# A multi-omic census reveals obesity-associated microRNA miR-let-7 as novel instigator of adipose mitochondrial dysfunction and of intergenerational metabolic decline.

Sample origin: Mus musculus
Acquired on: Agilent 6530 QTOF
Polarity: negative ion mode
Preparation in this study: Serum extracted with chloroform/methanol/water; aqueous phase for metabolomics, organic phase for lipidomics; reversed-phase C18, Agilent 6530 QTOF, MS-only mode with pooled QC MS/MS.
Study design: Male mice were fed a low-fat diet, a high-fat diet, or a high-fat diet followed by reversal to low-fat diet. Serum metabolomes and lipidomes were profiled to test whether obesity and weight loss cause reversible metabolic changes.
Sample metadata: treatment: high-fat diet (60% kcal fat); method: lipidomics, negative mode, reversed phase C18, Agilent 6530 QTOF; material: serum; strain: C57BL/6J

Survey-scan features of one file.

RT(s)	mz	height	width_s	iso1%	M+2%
224	507.286	1.1e3	4	-	-
224	501.241	1.6e3	12	-	-
224	775.282	1.5e3	7	-	-
224	659.418	1.2e3	14	-	-
225	197.052	1.9e3	11	-	-
225	1259.747	1.3e3	6	78	-
225	294.180	1.3e3	6	-	-
225	533.309	1.7e3	6	-	-
225	333.283	1.2e3	6	-	-
225	443.253	1.1e3	7	-	-
226	422.136	1.8e3	8	-	-
226	225.012	1.8e3	9	-	-
226	423.147	1.6e3	9	-	-
226	321.003	1.2e3	18	-	-
226	285.183	1.2e3	13	-	-
227	583.403	1.6e3	7	-	-
227	311.170	1.4e3	2	-	-
227	209.006	1.3e3	53	-	-
227	422.141	2.0e3	5	-	-
227	181.073	1.7e3	23	-	-
227	179.056	1.5e3	4	-	-
228	645.508	2.7e3	5	44	-
228	227.130	1.8e3	6	-	-
228	1026.522	1.3e3	11	-	-
228	792.578	1.3e3	7	62	-
228	171.099	1.1e3	7	-	-
229	778.515	3.1e3	4	49	23
229	374.993	1.9e3	11	-	-
229	423.152	1.5e3	2	-	-
229	401.136	1.4e3	47	-	-
229	762.508	2.8e3	13	51	-
229	217.122	1.8e3	7	-	-
229	158.938	1.3e3	7	-	-
230	224.027	2.8e3	31	-	-
230	389.299	2.5e3	9	33	-
230	786.510	1.5e3	9	54	-
230	203.033	1.2e3	2	-	-
230	233.033	1.1e3	3	-	-
231	423.145	1.4e3	6	-	-
231	403.124	1.2e3	23	-	-
231	473.287	3.2e3	7	29	-
231	855.506	1.6e3	10	58	-
232	555.292	1.7e3	6	-	-
232	956.976	2.0e3	87	-	-
233	831.503	1.5e3	16	-	-
233	146.975	1.3e3	21	-	-
234	197.051	1.7e3	10	-	-
234	817.504	1.4e3	10	69	-
234	217.163	1.1e3	9	-	-
235	606.364	2.2e3	5	-	-
235	685.394	1.6e3	4	44	-
235	657.361	1.5e3	5	-	-
235	865.505	1.3e3	9	-	-
235	633.397	1.2e3	6	-	-
235	401.134	1.2e3	2	-	-
235	101.004	2.1e3	21	-	-
235	311.293	1.4e3	8	-	-
236	1097.694	2.0e3	5	81	29
236	703.003	1.3e3	17	-	-
236	1428.820	1.2e3	6	82	58
236	358.996	1.2e3	5	-	-
237	359.296	1.7e3	5	-	-
237	223.141	1.5e3	4	-	-
237	1241.736	1.2e3	6	70	-
237	388.033	1.1e3	10	-	-
237	715.038	1.1e3	21	-	-
237	910.564	1.1e3	7	73	-
238	874.590	3.3e3	6	59	25
238	956.587	1.1e3	7	56	-
239	291.009	1.9e3	74	-	-
239	455.015	1.4e3	21	-	-
239	401.138	1.4e3	3	-	-
239	983.004	1.3e3	33	-	-
239	280.979	1.2e3	6	-	-
239	234.978	1.1e3	24	-	-
239	545.016	3.1e3	80	-	-
239	627.018	3.0e3	78	-	-
240	239.098	2.7e3	27	-	-
240	195.088	1.2e3	10	-	-
241	633.035	1.9e3	49	-	-
241	388.030	1.5e3	63	-	-
241	362.984	1.1e3	46	-	-
242	655.421	2.0e3	5	52	25
242	815.551	1.2e3	6	68	-
242	655.425	2.2e3	4	48	23
242	139.007	1.1e3	8	-	-
243	614.483	2.4e3	8	-	-
243	423.148	1.9e3	9	-	-
243	761.555	1.7e3	5	-	-
243	401.141	1.4e3	6	-	-
244	101.935	1.6e3	77	-	-
244	901.546	1.2e3	8	-	-
244	666.471	3.3e3	7	44	23
245	589.465	1.8e3	6	-	-
245	1079.523	1.8e3	5	51	-
245	138.022	1.4e3	40	-	-
245	160.977	1.2e3	22	-	-
245	300.010	1.2e3	14	-	-
245	1095.491	1.2e3	6	51	-
245	1006.562	1.9e3	12	51	-
245	789.529	1.4e3	6	-	-
245	195.082	1.3e3	6	-	-
245	298.283	1.2e3	8	-	-
245	321.005	1.1e3	23	-	-
246	997.526	2.2e3	6	-	-
246	225.005	1.9e3	2	-	-
246	121.033	1.7e3	64	-	-
246	335.298	2.9e3	4	29	-
246	155.006	1.9e3	6	-	-
247	788.524	2.2e3	9	-	-
247	337.232	1.9e3	39	-	-
247	746.511	1.4e3	5	35	-
247	403.126	1.2e3	15	-	-
247	158.938	1.1e3	6	-	-
247	686.521	3.1e3	5	55	-
247	397.333	2.0e3	36	31	-
247	352.215	1.1e3	22	-	-
248	1079.681	3.3e3	5	79	-
248	423.329	2.9e3	6	35	-
248	277.186	2.2e3	24	-	-
248	1037.491	1.7e3	5	57	43
248	375.183	1.1e3	14	-	-
248	294.182	1.1e3	20	-	-
248	1225.742	3.1e3	6	82	31
248	397.228	1.8e3	47	39	-
248	1119.496	1.7e3	5	59	-
248	311.171	1.7e3	34	-	-
248	1015.506	1.6e3	6	53	-
248	203.030	1.5e3	8	-	-
248	1185.530	1.3e3	6	77	-
249	421.159	3.3e3	75	-	-
249	894.586	2.0e3	2	68	46
249	963.525	1.5e3	5	75	-
249	155.002	1.5e3	11	-	-
249	285.182	1.3e3	9	-	-
249	1103.527	2.5e3	5	55	-
249	297.086	1.3e3	13	-	-
249	719.541	1.2e3	5	-	-
249	378.104	1.2e3	16	-	-
250	475.213	1.5e3	42	-	-
250	358.998	1.5e3	7	-	-
251	718.545	1.9e3	6	-	-
251	401.137	1.8e3	14	-	-
251	819.522	1.8e3	8	49	36
251	203.033	1.1e3	2	-	-
251	716.523	1.5e3	9	53	-
251	253.036	1.4e3	11	-	-
251	795.520	1.2e3	11	54	48
251	684.484	1.1e3	5	-	-
252	422.142	2.3e3	19	-	-
252	685.524	1.7e3	6	-	-
252	269.090	1.4e3	20	-	-
252	1087.580	1.2e3	6	-	-
252	225.007	2.1e3	4	-	-
252	1005.576	1.4e3	7	-	-
253	283.032	1.5e3	7	-	-
253	917.550	1.3e3	5	-	-
253	999.564	1.2e3	8	77	-
253	323.295	1.4e3	5	-	-
253	1023.542	1.2e3	15	60	-
254	1001.610	2.4e3	6	64	33
254	233.031	1.5e3	29	-	-
254	195.089	1.3e3	3	-	-
254	431.175	1.2e3	14	-	-
255	422.136	2.4e3	10	-	-
255	198.031	1.1e3	4	-	-
255	423.146	1.7e3	21	-	-
255	890.630	1.1e3	7	-	-
256	907.536	2.1e3	6	58	36
256	269.246	1.5e3	8	-	-
256	1047.545	1.4e3	6	70	-
256	827.511	1.5e3	5	48	-
256	358.999	1.3e3	10	-	-
256	253.034	1.2e3	6	-	-
257	171.096	1.3e3	4	-	-
257	381.232	1.2e3	22	-	-
257	499.173	3.1e3	75	-	-
257	780.591	1.4e3	7	-	-
257	911.570	1.3e3	8	64	-
257	219.009	1.1e3	12	-	-
258	225.007	2.3e3	15	-	-
258	829.566	2.1e3	7	-	-
258	138.022	1.3e3	25	-	-
258	467.309	1.2e3	10	-	-
258	134.048	1.1e3	32	-	-
258	466.312	2.4e3	14	-	-
259	779.588	2.6e3	7	-	-
259	306.028	2.3e3	119	-	-
259	712.537	1.6e3	9	62	-
259	495.365	1.6e3	6	-	-
259	195.084	1.4e3	11	-	-
259	160.977	1.3e3	20	-	-
259	269.094	1.4e3	8	-	-
259	285.185	1.3e3	11	-	-
259	769.509	1.1e3	5	63	-
260	830.567	1.7e3	8	49	-
260	203.029	1.4e3	3	-	-
260	589.453	1.3e3	7	43	-
260	847.538	3.1e3	6	60	-
260	878.619	2.6e3	6	51	-
